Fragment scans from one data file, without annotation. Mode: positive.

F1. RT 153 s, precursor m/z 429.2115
m/z | intensidade
181.1221 | 76
203.1042 | 41
226.1799 | 38
429.2115 | 100

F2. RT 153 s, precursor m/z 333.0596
m/z | intensidade
318.0368 | 78
333.0602 | 100

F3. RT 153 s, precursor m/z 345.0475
m/z | intensidade
306.0400 | 52
307.0406 | 4
314.0266 | 20
315.0266 | 7
345.0475 | 100

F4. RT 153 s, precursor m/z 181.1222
m/z | intensidade
181.1221 | 100

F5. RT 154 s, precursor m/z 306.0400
m/z | intensidade
306.0400 | 100

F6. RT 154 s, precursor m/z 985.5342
m/z | intensidade
985.5336 | 100

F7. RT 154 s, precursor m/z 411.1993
m/z | intensidade
92.0261 | 35
411.1985 | 100

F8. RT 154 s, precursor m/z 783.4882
m/z | intensidade
783.4889 | 100

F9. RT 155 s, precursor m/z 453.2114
m/z | intensidade
209.1534 | 39
453.2115 | 100

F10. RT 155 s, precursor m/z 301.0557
m/z | intensidade
229.1201 | 57
301.0558 | 100

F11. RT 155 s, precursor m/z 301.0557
m/z | intensidade
61.0111 | 19
62.0191 | 58
79.0217 | 100
153.0543 | 16
176.0229 | 23
180.9838 | 24
191.0335 | 32
204.0369 | 52
223.9433 | 85
225.0318 | 50
234.0392 | 17
241.9541 | 17

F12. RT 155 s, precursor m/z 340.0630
m/z | intensidade
163.1327 | 8
179.0574 | 5
180.1593 | 4
185.1147 | 35
186.1183 | 3
229.1201 | 13
301.0558 | 23
302.0565 | 2
331.0811 | 4
333.0965 | 36
334.1000 | 7
335.1017 | 1
340.0630 | 100
